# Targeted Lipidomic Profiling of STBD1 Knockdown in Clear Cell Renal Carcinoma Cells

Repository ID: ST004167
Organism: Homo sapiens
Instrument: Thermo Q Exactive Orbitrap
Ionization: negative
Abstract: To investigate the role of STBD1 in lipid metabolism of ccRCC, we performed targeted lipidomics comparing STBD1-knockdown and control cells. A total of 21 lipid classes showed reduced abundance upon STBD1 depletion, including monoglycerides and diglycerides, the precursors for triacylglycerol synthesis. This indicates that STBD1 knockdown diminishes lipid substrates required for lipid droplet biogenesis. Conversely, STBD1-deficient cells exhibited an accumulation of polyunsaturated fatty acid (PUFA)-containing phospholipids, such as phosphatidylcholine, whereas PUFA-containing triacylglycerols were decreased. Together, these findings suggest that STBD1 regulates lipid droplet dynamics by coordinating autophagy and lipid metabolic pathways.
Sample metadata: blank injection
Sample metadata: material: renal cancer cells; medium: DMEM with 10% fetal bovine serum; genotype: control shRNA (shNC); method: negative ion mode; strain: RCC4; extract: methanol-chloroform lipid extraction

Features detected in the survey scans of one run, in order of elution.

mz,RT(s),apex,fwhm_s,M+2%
908.7777,1229,5.9e4,10,-
571.8690,1229,5.9e4,14,-
639.8570,1229,5.0e4,16,-
401.9257,1229,4.9e4,43,-
333.9384,1229,4.5e4,43,-
707.8442,1229,4.1e4,15,-
257.9390,1229,4.0e4,22,-
594.8426,1229,4.0e4,13,-
842.7891,1229,4.0e4,8,-
731.8333,1229,4.0e4,24,-
774.7985,1229,4.0e4,14,-
247.9829,1229,3.8e4,26,-
387.1151,1229,3.8e4,10,-
663.8464,1229,3.7e4,30,-
799.8211,1229,3.6e4,19,-
265.9509,1229,2.8e4,19,-
507.8764,1230,9.7e4,7,-
225.8970,1230,8.8e4,29,-
371.9012,1230,8.3e4,13,-
643.8509,1230,7.5e4,8,-
711.8386,1230,7.2e4,10,-
575.8641,1230,6.4e4,11,-
779.8254,1230,5.6e4,13,-
840.7902,1230,5.5e4,10,-
221.0244,1230,5.4e4,10,-
204.9400,1230,4.6e4,123,-
241.9463,1230,4.6e4,108,-
852.8182,1230,4.1e4,16,-
341.1091,1230,3.9e4,8,-
453.9411,1230,3.3e4,15,-
526.8548,1230,3.2e4,11,-
233.9304,1230,3.1e4,23,-
205.9878,1230,2.9e4,15,-
259.8140,1230,2.7e4,8,-
976.7646,1230,2.7e4,18,-
986.7935,1232,9.4e4,10,43
944.8104,1232,9.3e4,10,-
211.8268,1232,8.2e4,5,-
215.8245,1232,8.1e4,6,-
662.8308,1232,6.0e4,11,-
741.8612,1232,5.0e4,11,-
400.9094,1232,4.7e4,11,-
1148.7720,1232,4.5e4,8,-
430.9259,1232,4.0e4,29,-
698.8671,1232,3.8e4,8,-
362.9403,1232,3.8e4,22,-
332.9223,1232,3.2e4,8,-
201.9404,1232,3.1e4,118,-
634.8894,1232,2.8e4,23,-
1047.7811,1232,2.5e4,11,-
373.2232,1232,2.3e4,21,-
458.8683,1232,2.1e4,61,-
650.8688,1233,1.0e5,16,-
1012.7962,1233,9.0e4,8,-
718.8561,1233,8.4e4,16,32
786.8434,1233,8.0e4,16,-
1054.7815,1233,7.1e4,10,-
922.8174,1233,6.5e4,10,-
854.8310,1233,6.3e4,13,-
830.8370,1233,5.8e4,5,-
821.8413,1233,5.5e4,10,-
957.8150,1233,5.2e4,8,-
1190.7545,1233,5.2e4,6,-
920.8067,1233,5.0e4,14,-
626.8750,1233,4.9e4,5,-
766.8543,1233,4.8e4,8,-
396.8913,1233,4.8e4,8,-
605.8881,1233,4.7e4,23,-
1122.7682,1233,4.6e4,10,-
762.8483,1233,4.6e4,7,-
1025.8026,1233,4.2e4,8,-
800.8479,1233,4.1e4,7,-
798.8068,1233,4.1e4,8,-
1056.7799,1233,3.8e4,10,-
809.8492,1233,3.8e4,16,-
1268.7726,1233,3.6e4,10,-
756.8267,1233,3.4e4,13,-
991.8105,1233,3.1e4,7,-
1127.7859,1233,3.1e4,11,-
838.8519,1233,1.9e4,11,-
816.8252,1233,1.8e4,13,-
732.8599,1233,1.6e4,11,-
1132.7982,1235,1.1e5,11,-
582.8814,1235,1.1e5,23,-
1200.7864,1235,7.6e4,10,-
962.8294,1235,6.5e4,8,-
855.8335,1235,6.4e4,8,-
690.8793,1235,6.3e4,10,-
753.8525,1235,5.4e4,10,-
834.8417,1235,4.8e4,10,-
897.8172,1235,4.8e4,8,-
902.8311,1235,4.8e4,6,-
827.3574,1235,4.5e4,5,-
673.8745,1235,4.1e4,19,-
702.8768,1235,4.0e4,10,-
1098.8033,1235,3.8e4,8,-
566.9014,1235,3.3e4,18,-
891.8340,1235,3.2e4,8,-
960.7889,1235,3.1e4,13,-
498.9143,1235,3.1e4,19,-
685.8652,1235,2.9e4,13,-
793.3630,1235,2.8e4,8,-
861.3514,1235,2.1e4,8,-
770.8642,1235,1.8e4,21,-
206.9724,1237,1.1e5,15,-
795.8368,1237,5.1e4,10,-
847.8127,1237,3.6e4,14,-
931.8119,1237,3.5e4,8,-
965.8053,1237,3.2e4,10,-
1004.8110,1237,2.6e4,6,-
1101.7786,1237,2.3e4,8,-
1124.7701,1237,2.2e4,11,-
824.8139,1237,2.2e4,14,-
727.8506,1237,2.1e4,10,-
871.8152,1237,1.9e4,8,-
1002.7787,1238,1.1e5,10,-
1070.7661,1238,6.3e4,10,-
863.8249,1238,4.7e4,8,-
761.8440,1238,4.5e4,11,-
829.8305,1238,4.0e4,13,-
226.9627,1238,2.9e4,45,-
693.8567,1238,2.8e4,10,-
1206.7392,1238,2.8e4,8,-
790.8235,1238,2.3e4,10,-
900.7950,1238,2.1e4,10,-
826.8207,1238,1.5e4,10,-
254.9169,1240,1.1e5,13,-
390.8920,1240,1.1e5,13,-
950.7646,1240,4.1e4,11,-
668.7998,1240,3.4e4,8,-
924.7627,1240,3.3e4,10,-
678.8160,1240,3.1e4,13,-
882.7769,1240,2.9e4,15,-
652.8136,1240,2.9e4,11,-
872.7579,1240,2.8e4,10,-
856.7733,1240,2.7e4,21,-
464.8359,1240,2.6e4,5,-
1076.7199,1240,2.4e4,8,-
610.8291,1240,2.0e4,15,-
516.8387,1240,2.0e4,13,-
396.8483,1240,1.7e4,11,-
327.2181,1240,1.6e4,13,-
628.8478,1240,1.5e4,6,-
1086.7389,1240,1.4e4,11,-
238.8917,1241,5.5e4,11,-
736.7867,1241,3.6e4,6,-
804.7741,1241,3.1e4,10,-
814.7923,1241,2.5e4,15,-
584.8260,1241,2.3e4,11,-
542.8410,1241,2.3e4,11,-
520.8511,1241,2.0e4,10,-
328.8613,1241,2.0e4,11,-
888.7967,1241,1.7e4,15,-
717.7946,1241,1.3e4,10,-
581.8203,1241,1.3e4,8,-
649.8082,1241,1.1e4,10,-
654.8110,1241,1.1e4,11,-
746.8043,1243,2.6e4,13,-
792.7999,1243,2.0e4,17,-
724.8121,1243,1.9e4,21,-
380.8635,1243,1.5e4,11,-
452.8628,1243,1.3e4,13,-
758.7688,1243,1.2e4,16,-
807.7748,1243,1.0e4,10,-
656.8266,1245,1.9e4,17,-
734.8300,1245,1.8e4,20,-
598.8553,1245,1.8e4,34,-
588.8378,1245,1.8e4,14,-
828.8313,1245,1.1e4,13,-
636.8285,1245,1.0e4,19,-
616.8467,1246,1.8e4,21,-
340.9409,1246,1.1e4,38,-
870.8057,1246,9.6e3,19,-
860.7855,1248,1.7e4,21,-
788.5462,1248,9.8e3,26,-
222.7913,1253,1.7e4,37,-
268.7398,1253,1.4e4,22,-
224.8033,1253,1.2e4,12,-
526.8771,1256,1.7e4,50,-
746.8048,1313,1.1e4,10,-
510.8310,1338,9.9e3,6,-
283.1708,1350,1.1e4,24,-
808.7743,1360,1.0e4,19,-
604.8133,1360,9.6e3,20,-
279.8569,1361,9.8e3,14,-
630.8117,1361,9.7e3,13,-
288.9370,1362,1.4e4,27,-
510.8314,1366,9.5e3,16,-
808.7735,1374,9.5e3,14,-
433.8748,1377,1.0e4,29,-
239.1652,1378,9.9e3,66,-
686.8389,1398,9.8e3,56,-
522.8373,1399,1.1e4,23,-
594.8385,1399,1.0e4,53,-
592.8386,1401,1.0e4,32,-
1265.9821,1413,1.2e4,17,-
1465.9705,1413,1.1e4,24,-
754.8254,1420,9.7e3,36,-
285.1710,1422,9.7e3,22,-
604.8133,1422,9.5e3,29,-
848.8148,1423,1.2e4,17,-
